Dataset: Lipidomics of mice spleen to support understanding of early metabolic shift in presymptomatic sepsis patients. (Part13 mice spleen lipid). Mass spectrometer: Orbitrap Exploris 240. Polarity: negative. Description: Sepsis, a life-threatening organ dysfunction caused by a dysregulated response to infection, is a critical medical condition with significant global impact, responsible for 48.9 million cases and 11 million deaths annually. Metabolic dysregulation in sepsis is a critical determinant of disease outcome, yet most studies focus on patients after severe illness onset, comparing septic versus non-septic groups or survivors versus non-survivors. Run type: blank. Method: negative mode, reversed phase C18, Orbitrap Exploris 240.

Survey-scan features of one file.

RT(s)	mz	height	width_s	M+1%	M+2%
1149	476.874	2.3e4	7	-	-
1150	228.846	3.0e4	12	-	-
1150	356.846	2.4e4	29	-	-
1150	220.871	2.4e4	22	-	-
1150	453.867	2.3e4	11	-	-
1150	315.041	4.4e4	37	-	-
1150	475.858	2.8e4	10	-	-
1150	358.860	2.6e4	13	-	-
1150	543.874	2.1e4	7	-	-
1151	305.936	5.0e4	44	-	-
1151	316.875	2.4e4	12	-	-
1152	495.850	2.3e4	24	-	-
1152	697.816	2.3e4	16	-	-
1152	396.146	4.0e4	21	-	-
1152	327.180	2.6e4	64	-	-
1152	305.849	2.1e4	28	-	-
1153	419.320	3.6e4	81	-	-
1153	594.167	2.8e4	7	-	-
1153	591.837	2.3e4	7	-	-
1153	487.306	2.2e4	7	-	-
1153	304.914	2.2e4	5	-	-
1153	528.851	2.2e4	11	-	-
1154	320.875	2.2e4	24	-	-
1154	346.881	2.4e4	18	-	-
1154	665.121	2.3e4	8	-	-
1154	442.855	2.1e4	14	-	-
1155	340.203	5.5e4	62	-	-
1155	232.932	3.0e4	5	-	-
1155	535.289	2.6e4	36	-	-
1155	214.953	2.2e4	7	-	-
1156	667.857	2.3e4	7	-	-
1158	701.809	3.5e4	14	-	-
1158	779.825	2.7e4	8	-	-
1158	574.177	2.6e4	15	-	-
1158	565.833	2.5e4	18	-	-
1158	478.944	2.1e4	7	-	-
1158	867.809	2.1e4	8	-	-
1158	618.222	3.1e4	14	-	-
1158	522.195	3.0e4	82	-	-
1158	433.127	2.7e4	11	-	-
1158	612.849	2.3e4	6	-	-
1159	546.182	3.8e4	30	-	-
1159	456.878	3.2e4	40	-	-
1159	341.109	2.5e4	37	-	-
1159	208.937	2.3e4	9	-	-
1160	689.848	3.4e4	49	-	-
1160	493.111	2.7e4	12	-	-
1160	444.939	2.1e4	9	-	-
1160	594.166	2.9e4	5	-	-
1160	370.886	2.5e4	26	-	-
1160	825.823	2.4e4	11	-	-
1160	586.811	2.3e4	21	-	-
1160	313.164	2.1e4	4	-	-
1161	381.958	2.9e4	10	-	-
1161	857.777	2.7e4	7	-	-
1161	666.060	2.4e4	23	-	-
1162	505.137	3.5e4	39	-	-
1162	264.934	3.4e4	23	-	-
1162	383.865	3.2e4	47	-	-
1162	591.838	2.4e4	5	-	-
1162	226.978	2.3e4	8	-	-
1162	560.808	2.8e4	49	-	-
1162	316.909	2.4e4	18	-	-
1163	221.903	3.2e4	79	-	-
1163	622.878	3.1e4	12	-	-
1163	918.807	2.4e4	9	-	-
1163	380.159	2.3e4	12	-	-
1164	490.824	3.1e4	79	-	-
1164	284.899	2.8e4	89	-	-
1164	654.798	2.6e4	14	-	-
1164	628.795	2.8e4	17	-	-
1164	408.886	2.3e4	20	-	-
1164	254.917	2.2e4	14	-	-
1165	451.852	2.7e4	9	-	-
1165	854.829	2.3e4	17	-	-
1165	519.117	2.2e4	8	-	-
1165	250.976	2.1e4	15	-	-
1165	478.943	2.1e4	5	-	-
1166	366.874	5.2e4	127	-	-
1166	274.982	2.8e4	58	-	-
1166	762.772	2.8e4	9	-	-
1167	747.806	3.0e4	9	-	-
1167	556.874	2.8e4	3	-	-
1167	420.899	2.5e4	13	-	-
1168	790.773	2.7e4	6	-	-
1168	239.067	2.5e4	34	-	-
1168	696.782	2.4e4	27	-	-
1168	318.937	2.3e4	9	-	-
1168	341.913	2.2e4	8	-	-
1168	400.927	2.2e4	20	-	-
1168	554.890	3.2e4	24	-	-
1168	341.109	2.2e4	5	-	-
1168	248.922	2.1e4	9	-	-
1168	364.939	2.1e4	12	-	-
1169	779.825	3.2e4	5	-	-
1169	589.901	3.0e4	7	-	-
1169	497.846	2.8e4	26	-	-
1169	247.890	2.7e4	32	-	-
1169	228.963	2.2e4	12	-	-
1170	223.985	5.2e4	149	-	-
